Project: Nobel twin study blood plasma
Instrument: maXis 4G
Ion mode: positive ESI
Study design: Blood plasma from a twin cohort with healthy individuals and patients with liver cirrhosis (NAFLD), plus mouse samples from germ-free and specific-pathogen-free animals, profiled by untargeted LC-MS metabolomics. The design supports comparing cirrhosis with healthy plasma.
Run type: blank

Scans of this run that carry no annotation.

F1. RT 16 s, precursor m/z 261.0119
M/Z | height
80.9477 | 100.0
82.9448 | 32.2
145.0646 | 17.6
203.0536 | 12.7
218.9437 | 3.0
226.0500 | 4.0
245.1181 | 3.3

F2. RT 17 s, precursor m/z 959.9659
M/Z | height
130.0866 | 8.4
136.0469 | 8.9
180.8916 | 7.4
203.0518 | 28.5
205.0748 | 11.0
207.0392 | 9.1
229.9225 | 9.6
235.9131 | 8.2
289.9433 | 8.2
306.8561 | 7.7
319.9340 | 9.1
321.9276 | 7.4
339.9344 | 9.8
340.9512 | 7.9
354.9497 | 11.0
355.0738 | 7.7
366.9289 | 10.1
381.9247 | 8.4
433.0634 | 10.8
466.8026 | 7.4
469.9177 | 8.9
500.9986 | 8.4
533.4031 | 19.9
565.9457 | 8.9
597.7885 | 8.4
630.2912 | 12.7
677.9865 | 15.1
779.3242 | 8.9
789.9987 | 25.2
889.3430 | 7.7
921.9459 | 21.8
922.0236 | 81.5
941.9732 | 10.1
944.0225 | 7.9
957.9880 | 38.4
959.9719 | 100.0

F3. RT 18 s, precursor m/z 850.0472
M/Z | height
175.9848 | 3.3
183.9552 | 3.2
212.9182 | 5.9
228.9152 | 3.9
245.9359 | 6.5
299.9302 | 6.1
655.9686 | 4.6
675.9965 | 5.0
808.0016 | 100.0
808.9954 | 10.1
809.9992 | 3.2
850.0402 | 13.8

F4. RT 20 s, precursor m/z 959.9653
M/Z | height
132.9906 | 12.9
147.0062 | 13.2
160.0223 | 11.0
164.9573 | 11.0
167.0562 | 16.5
185.0664 | 13.2
198.8637 | 10.3
228.9112 | 8.1
245.9367 | 11.0
250.9292 | 19.1
258.9566 | 10.3
259.9363 | 18.0
272.9474 | 8.8
324.9488 | 9.9
407.9507 | 9.9
448.9211 | 9.9
466.0279 | 13.2
488.4853 | 12.1
498.7587 | 9.6
527.9477 | 8.1
545.9608 | 13.6
558.8184 | 12.5
619.8705 | 23.5
638.9897 | 9.2
648.4584 | 9.2
677.9868 | 11.4
695.6464 | 9.2
703.6878 | 8.8
749.0838 | 8.8
825.9732 | 11.0
862.6086 | 8.5
922.0082 | 18.0
927.6931 | 8.5
945.0005 | 10.7
957.9953 | 100.0
959.9625 | 84.2

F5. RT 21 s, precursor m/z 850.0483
M/Z | height
208.9201 | 4.1
227.9248 | 5.6
236.9649 | 6.9
245.9371 | 8.3
299.9282 | 3.5
319.9248 | 3.1
320.9099 | 3.3
359.9492 | 3.5
543.9627 | 4.5
563.9585 | 5.7
808.0018 | 100.0
808.9997 | 16.1
850.0490 | 27.3

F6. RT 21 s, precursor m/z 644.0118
M/Z | height
282.9625 | 7.5
305.2400 | 10.7
310.9114 | 6.7
316.9653 | 4.0
343.0092 | 6.2
346.8926 | 6.4
427.0912 | 8.6
446.8429 | 8.3
460.9959 | 7.2
462.9176 | 6.7
470.8788 | 4.6
475.0142 | 7.5
488.9106 | 5.1
517.9988 | 10.7
528.8406 | 8.9
535.4408 | 9.4
545.2354 | 6.7
550.7488 | 5.6
552.8420 | 5.4
561.5378 | 11.5
615.1964 | 5.4
644.0143 | 100.0

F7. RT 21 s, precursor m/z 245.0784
M/Z | height
102.9728 | 14.0
140.0774 | 11.7
141.9585 | 14.6
143.9909 | 11.7
144.9699 | 17.5
145.0161 | 7.8
156.9582 | 8.4
158.0475 | 10.7
160.9848 | 7.8
161.0177 | 9.4
170.9965 | 4.2
171.9279 | 8.1
179.0155 | 9.1
181.0196 | 10.7
182.9888 | 11.0
197.9185 | 12.3
202.0303 | 9.1
202.8388 | 11.7
203.1832 | 6.8
204.0508 | 11.7
245.0811 | 100.0

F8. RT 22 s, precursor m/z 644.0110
M/Z | height
176.9890 | 6.7
254.9452 | 5.1
297.0189 | 3.2
300.1545 | 6.7
344.9729 | 5.1
388.8848 | 5.3
425.1503 | 4.7
437.0167 | 7.7
453.8859 | 6.7
471.1905 | 4.9
473.8256 | 5.7
496.2890 | 11.8
496.8080 | 4.9
518.9041 | 4.1
526.8700 | 4.7
538.6520 | 2.8
570.8313 | 4.5
644.0141 | 100.0

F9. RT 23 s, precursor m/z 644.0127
M/Z | height
136.0754 | 14.2
260.9842 | 11.0
302.1389 | 10.7
306.8553 | 5.0
353.9687 | 4.7
357.2206 | 10.4
381.1894 | 7.6
386.9958 | 5.0
393.1393 | 3.5
410.9601 | 3.5
424.7964 | 8.2
450.4767 | 9.1
581.9200 | 6.9
583.0425 | 11.4
610.7974 | 3.5
631.1217 | 11.4
641.9891 | 11.7
644.0121 | 100.0

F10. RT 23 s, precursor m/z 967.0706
M/Z | height
167.0616 | 7.5
229.9125 | 6.6
239.0964 | 6.1
284.9373 | 8.4
299.0600 | 6.8
300.0225 | 8.7
341.9308 | 3.6
359.9463 | 8.0
360.9271 | 6.1
362.9197 | 4.8
371.9507 | 4.8
402.7233 | 5.2
413.9508 | 6.6
423.2099 | 3.9
424.8716 | 4.6
433.9257 | 5.2
444.1112 | 5.9
454.9569 | 3.9
503.1077 | 9.6
528.0925 | 8.7
529.6674 | 5.7
565.9771 | 8.9
617.9468 | 3.9
657.9771 | 6.4
659.0626 | 8.2
659.6808 | 5.5
673.7299 | 5.2
677.9431 | 7.7
714.8526 | 7.3
747.9836 | 6.1
789.8607 | 5.0
789.9871 | 12.3
921.9306 | 15.0
922.0074 | 100.0
923.0167 | 30.8
962.9743 | 12.3

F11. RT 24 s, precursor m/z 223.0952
M/Z | height
86.0297 | 6.2
110.1042 | 6.7
113.9615 | 7.9
123.0823 | 8.1
125.0041 | 5.0
127.0405 | 3.1
131.9513 | 5.6
132.9651 | 5.6
134.9281 | 5.0
139.0464 | 4.2
148.9557 | 6.7
149.0227 | 100.0
149.9976 | 4.6
150.0242 | 4.8
163.0576 | 6.9
176.9799 | 10.6
177.0550 | 37.1
177.9603 | 4.2
177.9817 | 5.2
180.0885 | 3.1
181.0452 | 10.6
187.1458 | 5.4
194.9449 | 5.0
201.0230 | 4.8
201.0587 | 10.2
202.0535 | 6.2
205.9121 | 8.1
206.1107 | 4.4
216.9773 | 7.9
218.9992 | 5.6
219.0684 | 3.3

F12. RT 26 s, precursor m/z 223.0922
M/Z | height
84.9586 | 8.9
100.9321 | 5.6
118.0598 | 7.9
121.0128 | 5.4
121.0337 | 8.7
128.9395 | 7.7
137.9586 | 3.7
140.9944 | 3.9
149.0241 | 100.0
150.0244 | 6.7
152.9409 | 7.5
159.9679 | 6.9
162.0247 | 8.5
163.0263 | 15.0
177.0573 | 34.7
178.0571 | 7.9
179.0722 | 7.5
180.0029 | 4.8
181.0421 | 11.2
181.0760 | 7.7
185.0265 | 8.3
186.9969 | 6.7
197.0084 | 6.7
198.9635 | 5.0
200.9276 | 5.2
201.0236 | 9.8
202.9729 | 7.7
203.9747 | 4.8
209.0093 | 11.0

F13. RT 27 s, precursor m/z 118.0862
M/Z | height
100.9344 | 8.8
118.0853 | 100.0

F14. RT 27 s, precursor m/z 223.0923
M/Z | height
80.9448 | 8.1
84.9605 | 7.5
121.0262 | 7.9
130.9415 | 5.1
134.9937 | 7.9
136.9852 | 4.9
137.9655 | 7.5
139.9808 | 9.3
141.9566 | 32.7
142.9674 | 8.5
149.0224 | 100.0
151.1502 | 8.7
159.9671 | 6.3
160.9709 | 4.9
163.9754 | 4.3
171.0011 | 6.1
177.0528 | 64.7
178.0581 | 4.5
191.0044 | 4.7
198.9584 | 7.7
200.9481 | 3.9
201.0196 | 8.5
201.9802 | 6.7
204.9586 | 4.7
215.0240 | 6.7
218.9534 | 9.5

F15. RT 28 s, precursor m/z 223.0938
M/Z | height
85.0255 | 6.5
88.9315 | 8.3
90.9045 | 9.0
113.9679 | 8.5
117.0594 | 8.3
121.0515 | 11.8
126.9958 | 8.8
129.0548 | 7.3
134.9515 | 6.5
136.9471 | 7.8
141.9559 | 23.6
145.0194 | 6.8
145.0524 | 6.5
149.0228 | 100.0
149.1340 | 9.5
150.0270 | 9.3
163.0230 | 9.0
164.9489 | 9.5
166.9409 | 13.0
166.9882 | 8.0
170.9507 | 9.0
176.0317 | 7.8
177.0536 | 95.0
178.0001 | 9.5
181.0507 | 12.3
182.9436 | 6.5
189.9726 | 6.8
191.9344 | 8.5
192.0056 | 8.3
198.9622 | 9.5
201.0274 | 7.5
205.0135 | 7.3
206.9726 | 12.3
209.0139 | 9.0
216.9716 | 9.0
223.0972 | 21.8

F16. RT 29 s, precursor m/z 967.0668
M/Z | height
149.9876 | 7.6
150.0428 | 8.1
154.9977 | 8.5
229.9221 | 6.2
232.9247 | 8.1
233.8979 | 5.5
259.9308 | 5.5
300.0634 | 10.9
355.0709 | 10.9
361.9315 | 6.9
367.9934 | 8.1
391.6588 | 7.1
423.9926 | 8.5
429.0886 | 6.2
473.7888 | 5.2
475.7391 | 7.3
482.8177 | 5.0
510.4940 | 10.9
525.9152 | 5.0
565.9697 | 12.8
638.2501 | 6.2
649.7025 | 8.8
661.9409 | 5.5
677.9728 | 7.6
719.4237 | 15.4
790.9950 | 6.4
822.9331 | 11.4
853.0211 | 5.0
866.5797 | 5.9
902.6707 | 8.5
921.9584 | 14.5
922.0180 | 100.0
923.0229 | 19.7
924.0206 | 10.9
927.6671 | 8.5
952.7422 | 5.0

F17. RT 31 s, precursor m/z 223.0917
M/Z | height
114.9847 | 9.7
117.0588 | 8.9
121.0295 | 17.8
127.0407 | 8.9
127.0777 | 15.0
132.9826 | 5.3
141.9622 | 8.4
144.9821 | 10.3
147.0807 | 7.8
149.0253 | 100.0
150.0287 | 44.0
151.0228 | 9.7
153.0000 | 8.9
153.9584 | 10.3
157.9666 | 5.9
163.0303 | 12.0
164.0660 | 7.8
164.9722 | 7.0
167.0327 | 10.6
174.9883 | 9.2
177.0548 | 63.8
179.0561 | 12.0
180.9775 | 8.6
181.0121 | 10.0
181.0438 | 7.2
198.9551 | 8.1
201.0215 | 12.5
201.0590 | 8.4
202.7715 | 5.9
203.9779 | 5.3
216.1603 | 5.6
216.9666 | 7.0
218.9599 | 8.9

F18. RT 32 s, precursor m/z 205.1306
M/Z | height
75.0082 | 9.3
80.9198 | 10.6
84.9618 | 38.1
87.0463 | 9.0
102.9680 | 9.3
114.9652 | 7.7
115.9638 | 8.3
120.9002 | 7.0
132.0858 | 6.4
145.0197 | 10.6
146.9527 | 9.9
148.9922 | 11.9
159.9678 | 23.7
160.0038 | 4.8
163.0043 | 29.5
163.0326 | 42.9
163.9592 | 13.8
176.0051 | 11.5
179.0080 | 5.8
181.0176 | 12.8
181.0417 | 23.7
181.1279 | 12.2
197.0077 | 9.6
205.1313 | 100.0

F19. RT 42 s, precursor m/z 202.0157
M/Z | height
97.9739 | 4.5
104.9961 | 8.9
113.9640 | 13.4
117.9556 | 7.2
118.9405 | 47.9
122.0472 | 5.5
125.9852 | 9.7
129.9605 | 9.4
131.9711 | 14.9
136.9557 | 17.4
137.1001 | 6.9
137.9558 | 8.2
141.9614 | 51.4
144.9961 | 10.9
145.0650 | 19.8
147.1662 | 4.0
154.9536 | 6.0
154.9859 | 8.7
157.0241 | 7.7
159.0002 | 8.2
159.0385 | 7.2
159.9694 | 100.0
160.9897 | 22.8
162.0070 | 8.9
169.1087 | 16.1
171.0955 | 5.7
178.9784 | 10.7
178.9995 | 7.7
179.0197 | 6.9
180.1119 | 12.4
181.9514 | 6.7
182.9676 | 7.9
184.0027 | 4.7
184.9763 | 13.6
186.0146 | 8.2

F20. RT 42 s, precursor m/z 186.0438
M/Z | height
84.9608 | 100.0
102.9681 | 22.3
107.0482 | 12.0
113.0581 | 11.3
114.9552 | 8.9
115.9624 | 13.4
116.9512 | 14.0
116.9737 | 9.2
118.0829 | 9.6
125.9886 | 41.8
131.9752 | 10.3
132.9640 | 11.3
140.9970 | 14.7
141.9533 | 9.6
143.9604 | 24.7
143.9957 | 11.6
145.0190 | 19.9
145.8582 | 12.0
149.0969 | 24.7
157.9612 | 12.0
161.9651 | 8.6
162.9469 | 8.9
163.9189 | 8.2
163.9412 | 9.6
167.1048 | 10.6
169.0841 | 11.6
176.9843 | 13.7
179.9848 | 14.0
180.9771 | 9.6

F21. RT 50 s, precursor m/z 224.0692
M/Z | height
84.9594 | 7.6
97.9705 | 8.0
113.9989 | 13.9
120.9447 | 15.1
123.0843 | 15.1
124.0844 | 8.8
131.0030 | 15.6
134.9458 | 11.8
140.9978 | 10.9
141.9634 | 24.0
145.9320 | 10.5
149.0231 | 100.0
150.0285 | 16.4
155.9610 | 19.3
158.9761 | 9.7
159.9677 | 14.7
163.0717 | 13.4
163.9455 | 11.3
163.9977 | 12.6
166.0543 | 14.3
166.9591 | 13.4
177.0558 | 100.0
177.9814 | 9.2
178.0548 | 39.1
179.0235 | 5.5
181.0286 | 10.9
182.9491 | 10.5
195.0067 | 13.0
195.0502 | 13.0
202.9407 | 13.9
207.0275 | 6.7

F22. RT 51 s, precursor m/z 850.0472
M/Z | height
95.0063 | 6.2
146.9774 | 4.1
148.9633 | 6.3
185.9480 | 3.7
226.9186 | 4.8
232.9260 | 4.8
236.9613 | 10.3
238.9465 | 5.5
243.9383 | 8.0
288.9613 | 5.1
298.9698 | 6.1
319.9300 | 4.5
320.9241 | 5.2
326.9830 | 3.8
328.9745 | 3.8
344.9439 | 4.8
359.9455 | 4.1
374.9257 | 4.7
391.9478 | 7.6
408.7560 | 4.5
410.9424 | 5.2
448.9600 | 3.9
471.9531 | 7.3
563.9766 | 7.5
573.9735 | 3.8
635.9558 | 5.6
674.7247 | 4.8
677.0522 | 5.6
689.7208 | 4.9
717.6498 | 5.4
727.7690 | 4.8
807.8768 | 6.5
807.9963 | 100.0
809.0068 | 14.0
809.9890 | 4.5
850.0475 | 26.1

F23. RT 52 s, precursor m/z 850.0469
M/Z | height
141.0037 | 3.3
155.0005 | 3.2
162.9665 | 4.2
164.9619 | 3.4
175.9886 | 15.5
184.9675 | 3.5
212.9151 | 3.5
227.9304 | 4.6
228.9153 | 3.4
232.9276 | 3.3
245.9342 | 9.8
255.9630 | 3.7
258.9598 | 3.7
299.9347 | 3.3
301.2110 | 3.9
339.9354 | 3.1
346.9631 | 3.3
431.9450 | 5.2
472.9434 | 6.2
523.9466 | 6.4
526.3550 | 5.4
540.9676 | 3.3
543.9588 | 4.6
561.9757 | 3.1
563.9640 | 3.8
603.4247 | 3.6
617.7466 | 3.3
655.9858 | 6.1
675.9792 | 7.3
729.0180 | 3.1
740.0470 | 3.4
807.9996 | 100.0
808.9748 | 6.4
809.0225 | 13.7
810.0189 | 3.1
850.0441 | 11.0

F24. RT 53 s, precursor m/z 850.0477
M/Z | height
227.9236 | 5.9
234.9624 | 3.7
243.9384 | 6.0
248.9078 | 3.8
278.9056 | 3.7
329.9738 | 3.1
425.8010 | 3.4
451.9485 | 5.2
543.9591 | 5.4
655.9537 | 4.8
675.9750 | 3.4
703.4560 | 4.3
808.0007 | 100.0
809.0103 | 13.2
850.0467 | 16.2

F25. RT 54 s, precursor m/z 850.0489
M/Z | height
155.0004 | 5.7
162.0339 | 4.0
165.9436 | 4.0
167.9429 | 5.5
175.9865 | 8.4
210.9202 | 5.4
216.9538 | 4.2
221.9487 | 6.1
227.9234 | 12.4
228.9349 | 5.1
235.9753 | 4.2
236.9600 | 4.6
245.9357 | 7.7
247.9335 | 7.0
248.9190 | 4.2
255.9706 | 4.7
297.9360 | 5.7
299.9265 | 9.0
318.9288 | 5.1
319.9254 | 4.2
329.9756 | 10.1
382.9144 | 4.1
388.9855 | 6.7
391.9343 | 7.1
403.9573 | 4.5
429.9497 | 4.7
451.9526 | 4.2
462.0005 | 4.1
490.8122 | 4.0
523.9521 | 4.0
543.9572 | 6.5
563.9702 | 5.7
664.9153 | 4.6
675.9749 | 11.1
808.0050 | 100.0
809.0130 | 13.6

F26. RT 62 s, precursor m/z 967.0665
M/Z | height
115.0133 | 11.3
135.0033 | 6.1
193.1939 | 8.4
245.9434 | 6.8
247.9522 | 7.5
259.9451 | 6.8
321.9267 | 10.2
322.9400 | 6.1
324.1615 | 5.9
342.9085 | 6.1
360.0223 | 6.3
369.1366 | 4.5
377.9150 | 7.3
388.8362 | 10.2
431.9669 | 7.3
437.4111 | 6.3
484.8430 | 4.5
517.0143 | 7.0
549.7516 | 5.4
557.0483 | 6.1
563.9712 | 8.4
565.9807 | 7.0
592.9116 | 6.3
595.7975 | 4.8
655.9570 | 6.1
677.9641 | 7.5
789.9879 | 16.8
798.2191 | 7.7
803.1069 | 4.3
841.7437 | 6.1
845.0181 | 10.7
892.4172 | 7.9
897.8605 | 6.1
922.0091 | 100.0
923.0009 | 8.8
924.0142 | 7.9

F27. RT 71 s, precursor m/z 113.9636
M/Z | height
90.9494 | 45.1
97.0621 | 11.2
113.9633 | 100.0

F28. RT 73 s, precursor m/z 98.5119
M/Z | height
87.0056 | 100.0
88.0233 | 15.1
96.0155 | 16.2

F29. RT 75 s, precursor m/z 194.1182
M/Z | height
91.0574 | 10.2
99.0046 | 19.6
107.9582 | 9.7
128.9865 | 12.0
133.9680 | 7.4
135.0426 | 23.9
136.0527 | 14.5
143.9703 | 8.4
148.9897 | 6.9
151.1100 | 12.5
152.9637 | 10.9
154.9682 | 8.1
162.0631 | 7.6
162.1098 | 12.5
164.9751 | 8.4
171.0301 | 9.7
177.9858 | 8.4
183.9030 | 6.1
184.1373 | 9.2
190.9573 | 7.6
194.1198 | 100.0

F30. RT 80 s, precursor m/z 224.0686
M/Z | height
83.0484 | 19.9
84.9596 | 13.4
125.1007 | 12.4
133.0152 | 11.1
142.9807 | 12.4
149.0271 | 56.9
150.0284 | 9.5
151.0285 | 5.2
159.9691 | 8.5
163.8109 | 5.2
165.0219 | 11.1
177.0550 | 100.0
177.1033 | 10.8
185.9842 | 7.5
188.9495 | 13.4
197.1288 | 14.1
199.0272 | 10.5
204.9233 | 11.1

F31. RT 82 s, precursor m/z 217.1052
M/Z | height
78.9955 | 8.7
84.9594 | 18.8
85.0650 | 18.8
116.9436 | 17.0
128.9853 | 14.0
133.0647 | 9.2
133.9691 | 10.9
134.9868 | 15.7
135.9271 | 13.5
140.0683 | 9.2
143.0157 | 10.0
145.9709 | 12.7
152.9982 | 12.2
158.0055 | 14.8
159.9653 | 16.6
160.9698 | 24.0
175.9551 | 7.0
176.9794 | 13.5
183.0186 | 9.6
186.1142 | 10.9
190.0648 | 10.5
192.9606 | 7.9
198.1177 | 13.1
205.1767 | 4.8
205.9344 | 10.5
212.9055 | 7.9
217.1058 | 100.0

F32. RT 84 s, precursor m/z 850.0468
M/Z | height
92.0315 | 3.3
164.9581 | 3.9
167.9357 | 3.4
228.9075 | 3.1
232.9186 | 3.5
236.9641 | 4.1
245.9441 | 3.5
246.9243 | 11.2
269.9371 | 3.3
299.9321 | 5.0
300.1634 | 3.5
302.9599 | 3.9
319.9318 | 9.3
339.9435 | 3.8
359.9475 | 6.3
392.9374 | 4.4
395.4778 | 3.8
411.9442 | 3.3
462.9864 | 3.0
475.6875 | 3.6
478.9832 | 3.5
522.1557 | 4.4
601.1035 | 3.0
617.7907 | 5.9
623.8148 | 3.4
675.9741 | 4.6
676.0277 | 3.4
695.9811 | 3.3
787.9991 | 3.3
808.0028 | 100.0
809.0081 | 12.6
810.0001 | 4.4
850.0480 | 15.6

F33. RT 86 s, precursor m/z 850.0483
M/Z | height
155.9785 | 6.3
163.9903 | 5.9
185.9419 | 6.2
215.9770 | 5.6
238.9554 | 8.5
245.9355 | 5.2
247.0063 | 5.2
248.9147 | 6.9
268.9181 | 5.4
297.0904 | 5.6
320.1101 | 5.4
321.9532 | 6.0
325.0192 | 9.7
328.9723 | 6.6
331.9461 | 6.5
340.9438 | 10.0
348.9723 | 8.5
386.7358 | 5.6
431.9529 | 5.9
454.7785 | 6.2
456.8701 | 5.9
490.8563 | 6.5
559.1246 | 5.4
563.9696 | 6.0
597.9526 | 5.7
625.8002 | 6.0
675.9807 | 18.4
676.9603 | 7.6
693.9897 | 11.3
695.9745 | 5.4
807.8361 | 9.7
808.0023 | 100.0
809.0042 | 25.6
809.8751 | 8.5
810.0062 | 9.1
850.0489 | 14.8

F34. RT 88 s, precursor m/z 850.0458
M/Z | height
122.9912 | 3.3
145.9995 | 3.3
183.9624 | 4.8
185.9448 | 4.1
210.9232 | 3.3
216.9504 | 3.4
227.9259 | 3.4
236.9661 | 6.9
245.9358 | 6.0
246.9272 | 3.6
248.9119 | 4.5
299.9290 | 3.7
303.0113 | 3.2
319.9358 | 6.8
320.9179 | 3.7
339.9365 | 5.2
441.9976 | 4.4
449.9565 | 3.3
454.8834 | 4.1
504.9470 | 3.7
517.9794 | 3.3
526.8168 | 4.6
563.9720 | 3.5
598.0337 | 3.7
640.0450 | 3.2
675.5767 | 3.8
675.9833 | 9.1
693.9930 | 4.9
724.9580 | 3.6
729.6451 | 3.3
807.4952 | 3.3
807.8714 | 3.3
807.9979 | 100.0
809.0070 | 14.7
810.0180 | 5.5
850.0471 | 22.3

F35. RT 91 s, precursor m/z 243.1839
M/Z | height
85.0630 | 3.9
90.9385 | 4.3
95.0814 | 3.8
95.9744 | 3.3
97.1034 | 5.7
102.0930 | 11.0
123.1153 | 11.7
137.0552 | 3.8
141.9615 | 8.3
142.9645 | 3.8
156.1395 | 3.5
157.9927 | 6.8
159.9688 | 5.4
173.1234 | 10.2
177.9843 | 3.7
179.9254 | 3.4
183.1530 | 4.2
183.1706 | 4.5
192.9792 | 3.7
193.1518 | 6.1
193.8028 | 2.0
194.9879 | 4.2
197.0453 | 6.8
199.9368 | 2.9
200.9260 | 2.9
202.1045 | 12.6
209.9857 | 3.3
215.1509 | 11.7
221.1086 | 4.8
223.0154 | 4.5
226.1424 | 4.5
236.9932 | 6.4
243.1846 | 100.0

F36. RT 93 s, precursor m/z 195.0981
M/Z | height
80.9486 | 16.4
99.0054 | 22.4
99.9838 | 16.4
116.9289 | 12.7
133.0997 | 26.1
135.0414 | 28.5
137.0587 | 7.9
144.9577 | 9.7
153.0647 | 32.7
163.0156 | 22.4
169.0024 | 17.0
186.9433 | 19.4
195.0979 | 100.0

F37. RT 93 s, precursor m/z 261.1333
M/Z | height
86.0953 | 100.0
111.0632 | 40.0
128.9641 | 41.1
129.0539 | 32.2
131.0531 | 43.3
132.1022 | 48.9
140.8964 | 60.0
141.9577 | 23.3
148.9344 | 33.3
152.9321 | 16.7
154.9984 | 22.2
158.9698 | 23.3
175.9949 | 37.8
178.9948 | 27.8
181.1545 | 54.4
183.0558 | 22.2
196.9513 | 41.1
197.0134 | 38.9
198.1024 | 33.3
201.0439 | 26.7
201.1849 | 37.8
202.0973 | 60.0
204.0028 | 28.9
206.0378 | 43.3
217.0267 | 51.1
217.0591 | 41.1
219.9460 | 28.9
220.8714 | 37.8
244.1158 | 58.9

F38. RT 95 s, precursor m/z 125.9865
M/Z | height
84.9590 | 100.0
107.0861 | 8.6
120.0269 | 3.9

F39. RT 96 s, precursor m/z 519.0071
M/Z | height
95.0110 | 9.6
157.0665 | 11.1
170.9484 | 25.0
173.9764 | 9.6
190.9563 | 9.6
244.1281 | 17.8
281.2019 | 18.8
299.9306 | 17.8
301.9201 | 12.5
302.1984 | 7.2
307.9009 | 15.9
314.9626 | 13.0
320.9185 | 23.1
339.9405 | 11.5
349.0124 | 12.5
356.9872 | 12.0
360.2727 | 7.7
377.8814 | 5.3
397.9982 | 23.1
411.9353 | 26.9
416.9340 | 14.9
427.0205 | 12.0
433.9488 | 14.9
453.0137 | 5.3
453.9507 | 22.6
463.1634 | 7.2
464.7900 | 13.5
479.8908 | 9.1
485.3594 | 49.0
498.4937 | 100.0
498.9947 | 11.5
505.1056 | 13.5
507.4920 | 56.2
507.9985 | 21.2
517.1974 | 12.0

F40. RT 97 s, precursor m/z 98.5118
M/Z | height
77.9973 | 29.8
83.0340 | 13.8
87.0056 | 81.6
88.0218 | 19.7
96.0100 | 100.0
